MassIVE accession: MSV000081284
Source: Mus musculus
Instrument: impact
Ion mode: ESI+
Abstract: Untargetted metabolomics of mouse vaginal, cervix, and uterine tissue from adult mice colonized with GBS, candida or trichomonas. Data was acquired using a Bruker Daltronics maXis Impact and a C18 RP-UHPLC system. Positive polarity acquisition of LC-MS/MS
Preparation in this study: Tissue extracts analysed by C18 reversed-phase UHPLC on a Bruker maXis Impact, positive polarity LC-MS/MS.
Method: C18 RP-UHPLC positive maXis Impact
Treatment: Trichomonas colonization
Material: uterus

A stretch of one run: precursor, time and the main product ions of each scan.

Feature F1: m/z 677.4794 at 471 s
184.0718, 265
185.0790, 14
373.2160, 12
675.4553, 11
677.4814, 999

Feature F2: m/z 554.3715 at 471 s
184.0730, 67
340.3188, 33
497.2798, 27
505.3289, 22
554.3736, 999

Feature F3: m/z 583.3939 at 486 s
184.0698, 20
389.2544, 23
519.2584, 53
583.3920, 999

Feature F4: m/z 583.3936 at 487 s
337.2053, 45
519.2625, 41
558.0095, 30
583.3926, 999

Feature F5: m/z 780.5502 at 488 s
86.0981, 33
146.9812, 243
184.0719, 999
185.0751, 56
573.4862, 73
595.4675, 110
596.4706, 50
597.4810, 47
719.4595, 118
720.4709, 58
721.4766, 43
722.4738, 35
778.5341, 189
780.5473, 116

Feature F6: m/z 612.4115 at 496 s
184.0725, 26
255.2305, 154
256.2329, 43
283.2603, 161
284.2684, 32
447.2841, 19
612.4130, 999

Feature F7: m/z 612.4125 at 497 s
227.1961, 14
255.2321, 102
256.2345, 25
257.2375, 15
283.2618, 156
284.2692, 23
612.4144, 999

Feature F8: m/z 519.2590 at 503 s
184.0693, 15
362.2596, 23
362.7600, 14
371.2623, 71
371.7650, 19
380.2643, 29
515.3933, 14
516.3063, 16
516.3922, 102
517.3389, 17
517.3939, 36
519.2580, 999

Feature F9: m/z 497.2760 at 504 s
90.9767, 113
158.9660, 119
184.0732, 86
212.2366, 101
240.2635, 63
311.2943, 55
362.2563, 59
371.2583, 90
441.2152, 180
442.2126, 52
494.5651, 999
495.5667, 491
497.2784, 528

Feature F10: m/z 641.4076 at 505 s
283.2620, 12
301.2091, 13
371.2607, 25
371.7639, 24
638.3896, 16
639.2868, 16
639.3885, 205
641.4062, 999

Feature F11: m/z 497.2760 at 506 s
158.9645, 91
184.0727, 58
212.2356, 89
226.9499, 100
240.2683, 57
311.2935, 52
441.2187, 142
494.5631, 999
495.5187, 54
495.5645, 565
497.2772, 669

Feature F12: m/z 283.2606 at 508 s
67.0573, 519
79.0549, 629
81.0716, 445
88.0768, 670
95.0855, 531
97.0654, 543
97.1024, 525
102.0908, 976
107.0865, 907
116.1069, 445
121.1021, 624
135.1158, 999
149.1341, 450
153.1239, 578

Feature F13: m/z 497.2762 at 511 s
158.9635, 88
212.2368, 47
226.9468, 58
240.2647, 30
242.2811, 58
311.2978, 40
441.2145, 71
494.5616, 999
495.5670, 515
497.2750, 237

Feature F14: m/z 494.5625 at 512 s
90.9767, 21
131.0854, 20
212.2386, 40
240.2652, 27
441.2194, 39
494.5623, 999

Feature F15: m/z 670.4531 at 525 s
175.1326, 11
186.1253, 9
311.2622, 9
313.1946, 9
563.3768, 12
621.4117, 8
667.4160, 20
668.4391, 9
670.4541, 999

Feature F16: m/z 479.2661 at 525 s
479.2656, 999

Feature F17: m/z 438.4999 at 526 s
184.0688, 35
367.1942, 38
438.5016, 999

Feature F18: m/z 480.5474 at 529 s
479.2658, 112
480.2732, 68
480.5483, 999

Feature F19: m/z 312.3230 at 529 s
88.0767, 174
270.2743, 16
312.3232, 999

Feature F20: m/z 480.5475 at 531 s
479.2643, 113
480.2254, 23
480.4489, 30
480.5474, 999

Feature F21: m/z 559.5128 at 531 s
158.9629, 28
556.6906, 29
557.0315, 45
559.5132, 999

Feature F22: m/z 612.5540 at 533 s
255.2291, 813
256.2340, 138
283.2608, 999
284.2614, 187
311.2904, 71
610.7270, 222
612.5504, 391

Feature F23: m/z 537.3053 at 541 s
256.2589, 58
281.2871, 15
282.2773, 69
283.2591, 34
284.2924, 18
299.3012, 17
311.2900, 55
312.2978, 12
537.3066, 999

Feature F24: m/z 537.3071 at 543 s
256.2601, 244
257.2613, 50
264.2672, 67
281.2910, 46
282.2759, 332
283.2639, 71
284.2910, 203
285.2983, 44
299.3022, 72
311.2915, 255
537.3057, 999

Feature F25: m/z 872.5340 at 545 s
86.0971, 47
146.9794, 189
184.0701, 112
599.4953, 58
621.4792, 267
622.4818, 126
745.4734, 353
746.4771, 186
747.4734, 46
804.5459, 999
805.5493, 463
806.5501, 95
869.0928, 35

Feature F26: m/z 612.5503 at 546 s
227.2002, 47
255.2283, 912
256.2317, 150
283.2600, 999
284.2654, 183
311.2895, 62
610.0538, 35
610.3957, 71
612.5527, 387

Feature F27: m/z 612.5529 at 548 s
227.1972, 44
255.2289, 825
256.2330, 146
283.2599, 999
284.2639, 182
610.0582, 87
610.3913, 79
610.7253, 31
612.5502, 362

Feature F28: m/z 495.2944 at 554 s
71.0877, 7
85.1013, 9
242.2809, 20
270.3102, 16
495.2942, 999

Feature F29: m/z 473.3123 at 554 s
249.0614, 190
305.1265, 519
306.1265, 67
361.1887, 999
362.1904, 263
417.2501, 165
418.2523, 80
471.3335, 44
473.3121, 68

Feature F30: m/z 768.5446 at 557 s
95.0845, 30
146.9795, 159
184.0702, 999
185.0745, 55
203.1773, 35
226.9461, 33
239.2311, 56
358.3063, 39
621.4863, 47
625.5148, 31
627.5282, 799
628.5336, 428
629.5339, 57
728.5078, 46
745.4772, 59
754.5323, 57
765.0078, 33
765.5141, 35
766.4990, 61
766.5648, 68

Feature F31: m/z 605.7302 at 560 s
184.0722, 163
389.2433, 49
602.4568, 203
603.4315, 57
603.4749, 86
605.7285, 999

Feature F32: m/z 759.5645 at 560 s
146.9794, 74
184.0702, 999
185.0730, 55
697.4676, 36
756.5413, 56
757.5155, 138
758.0143, 123
759.5666, 32

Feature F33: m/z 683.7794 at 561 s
681.4208, 82
681.5583, 65
683.7777, 999

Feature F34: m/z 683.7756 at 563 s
679.4575, 49
680.4438, 66
680.4966, 47
681.4070, 51
681.4550, 46
683.7798, 999

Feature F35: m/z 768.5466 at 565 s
95.0844, 45
146.9791, 291
184.0385, 45
184.0699, 999
185.0754, 57
226.9508, 60
358.3069, 43
549.4791, 47
625.5094, 56
626.5140, 42
627.5262, 912
628.5305, 393
629.5312, 95
695.4501, 52
707.4919, 83
721.4771, 74
729.4907, 59
747.1490, 116
754.5243, 122
756.5417, 52
764.9951, 46
765.5003, 110

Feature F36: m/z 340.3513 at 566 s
88.0758, 168
338.3381, 31
340.3514, 999

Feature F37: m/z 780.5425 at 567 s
86.0969, 42
146.9795, 375
184.0699, 999
185.0727, 50
575.4956, 116
576.4981, 49
597.4775, 235
598.4820, 96
599.4886, 46
721.4688, 266
722.4730, 117
723.4808, 48
780.5421, 410

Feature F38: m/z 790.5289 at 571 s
120.9647, 213
146.9785, 253
164.0049, 493
184.0701, 999
597.4795, 103
603.5263, 115
621.4774, 85
627.5213, 167
628.5311, 85
649.5059, 533
650.5112, 225
651.5244, 305
653.5341, 113
747.4819, 278
748.4857, 151
780.5388, 181
781.5461, 87
786.5327, 155
787.0343, 508
787.5360, 336
788.0356, 134
790.5251, 599

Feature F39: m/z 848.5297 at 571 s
86.0978, 39
146.9797, 276
184.0720, 115
575.4947, 135
597.4794, 202
598.4815, 82
599.4918, 45
663.4867, 33
721.4709, 308
722.4748, 153
723.4963, 60
780.5410, 999
781.5460, 538
782.5526, 216
783.5591, 66
787.4842, 50
844.5414, 42
845.0554, 114
845.5635, 78
846.0538, 37
846.5491, 62
848.5371, 51

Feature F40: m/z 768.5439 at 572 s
95.0855, 35
146.9786, 85
184.0695, 215
203.1752, 63
267.2625, 40
269.2207, 30
330.2725, 59
341.2989, 347
342.3023, 83
361.2675, 39
627.5259, 999
628.5293, 474
629.5331, 100
721.4677, 32

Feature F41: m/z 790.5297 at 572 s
120.9645, 192
146.9792, 214
164.0051, 679
184.0697, 999
341.3013, 88
603.5242, 111
605.5458, 96
627.5271, 188
628.5322, 120
649.5086, 698
650.5140, 280
651.5247, 271
652.5232, 99
653.5408, 99
747.4850, 429
748.4863, 200
780.5398, 153
786.5298, 193
787.0325, 626
787.5336, 382
788.0352, 149
790.5264, 676

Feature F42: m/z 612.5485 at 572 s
227.1979, 65
255.2276, 999
256.2306, 180
282.2759, 54
283.2228, 75
283.2583, 942
284.2615, 178
311.2905, 52
327.3266, 31
565.5479, 31
610.0652, 497
610.4013, 449
610.7360, 220
612.5459, 407

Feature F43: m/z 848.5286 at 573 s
86.0973, 38
146.9796, 379
184.0689, 139
575.4952, 66
576.4963, 58
597.4774, 234
598.4855, 78
721.4677, 323
722.4674, 151
723.4764, 69
780.4043, 41
780.5450, 999
781.5443, 486
782.5558, 154
783.5563, 68
787.4696, 49
844.5516, 78
845.0613, 125
845.5627, 66
846.0657, 58
846.5535, 60
848.5361, 44

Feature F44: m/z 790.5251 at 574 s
120.9647, 261
146.9791, 235
164.0056, 726
184.0692, 999
341.2988, 156
603.5255, 118
627.5246, 221
628.5317, 152
649.5085, 802
650.5103, 439
651.5209, 254
652.5258, 92
729.4711, 84
747.4849, 406
748.4857, 241
780.5403, 170
786.5339, 301
787.0319, 878
787.5342, 564
788.0329, 165
788.5356, 141
790.5242, 834

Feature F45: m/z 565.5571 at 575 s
158.9599, 92
226.9472, 140
281.2912, 180
282.2736, 999
283.2770, 276
299.2997, 280
300.3018, 40
309.3183, 172
310.3037, 958
311.3081, 215
327.3319, 296
328.3334, 44
562.5663, 36
563.3633, 59
565.5602, 143

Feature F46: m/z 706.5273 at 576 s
184.0694, 999
185.0732, 45
702.7902, 41
703.1215, 148
703.4574, 131
703.7918, 41
706.5252, 84

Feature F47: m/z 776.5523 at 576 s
86.0968, 113
146.9791, 999
164.9896, 81
184.0693, 168
385.2671, 115
386.2718, 40
465.2300, 54
575.4952, 426
576.4972, 103
597.4759, 879
598.4785, 209
721.4670, 884
722.4713, 227

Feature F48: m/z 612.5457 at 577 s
227.1948, 67
255.2267, 999
256.2295, 159
283.2576, 978
284.2615, 199
310.3074, 66
311.2897, 34
327.3321, 61
610.0585, 210
610.3986, 305
610.7364, 147
612.5447, 348

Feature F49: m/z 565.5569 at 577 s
158.9603, 32
226.9433, 165
281.2916, 162
282.2732, 928
283.2791, 256
299.3004, 285
300.3029, 64
309.3197, 141
310.3046, 999
311.3081, 192
312.3143, 43
327.3317, 328
328.3287, 100
562.5533, 51
563.3702, 32
565.5528, 71

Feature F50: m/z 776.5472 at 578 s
86.0969, 103
146.9788, 999
164.9890, 69
184.0690, 159
385.2668, 147
386.2703, 38
392.2867, 36
465.2299, 60
575.4938, 401
576.4982, 95
597.4769, 798
598.4778, 185
721.4677, 795
722.4714, 202

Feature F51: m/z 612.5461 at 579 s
227.1977, 61
255.2261, 999
256.2300, 193
282.2753, 61
283.2582, 821
284.2607, 219
311.2921, 96
565.5589, 35
610.0597, 148
610.4017, 172
610.7318, 155
612.5453, 263

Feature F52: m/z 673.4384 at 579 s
669.4628, 41
670.4467, 135
671.4224, 80
671.4729, 197
673.4376, 999

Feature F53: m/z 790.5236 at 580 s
120.9644, 176
146.9783, 262
164.0050, 383
184.0694, 999
185.0725, 133
186.0730, 66
627.5225, 136
647.4949, 115
649.5076, 417
650.5079, 229
651.5234, 118
653.5441, 93
729.4749, 102
747.4797, 254
748.4858, 126
780.5362, 106
786.5332, 104
787.0312, 274
787.5295, 219
788.0325, 90
788.5464, 124
790.5255, 422

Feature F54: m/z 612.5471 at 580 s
227.1965, 109
255.2275, 999
256.2290, 128
282.2696, 63
283.2573, 998
284.2593, 128
299.3002, 33
310.3026, 48
311.2906, 104
327.3281, 31
565.5594, 32
609.4052, 36
610.0632, 117
610.3926, 121
610.7259, 71
612.5486, 359

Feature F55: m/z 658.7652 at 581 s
447.2873, 44
658.7616, 999

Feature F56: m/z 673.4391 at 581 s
670.4683, 97
671.4650, 175
673.4375, 999

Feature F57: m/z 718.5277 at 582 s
109.0984, 40
184.0694, 134
239.2323, 93
247.2376, 36
264.2629, 32
265.2484, 69
308.2920, 53
313.2629, 31
339.2813, 30
577.4269, 46
577.5086, 999
578.5146, 380
579.5169, 67
647.4665, 30
715.4947, 34
718.5377, 36

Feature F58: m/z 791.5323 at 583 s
120.9634, 191
146.9786, 484
164.0050, 704
184.0693, 999
341.2992, 94
597.4732, 101
605.5388, 110
623.4924, 101
627.5236, 164
649.5042, 725
650.5073, 240
651.5222, 123
653.5399, 392
721.4685, 122
729.4685, 188
730.4773, 138
747.4825, 460
748.4853, 197
780.5414, 170
788.5394, 168
789.5493, 95
791.5284, 298

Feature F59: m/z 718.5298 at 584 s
184.0675, 89
239.2322, 45
264.2657, 55
265.2453, 47
282.2711, 49
308.2871, 49
313.2671, 40
339.2815, 50
577.5093, 999
578.5123, 424
579.5141, 94
716.7897, 31

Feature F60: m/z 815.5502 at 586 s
86.0965, 28
117.0881, 28
146.9793, 60
164.0022, 39
184.0695, 887
185.0741, 58
631.4891, 30
675.5184, 27
755.4897, 124
756.4967, 49
780.5374, 34
812.5090, 240
813.5105, 137
815.5498, 999
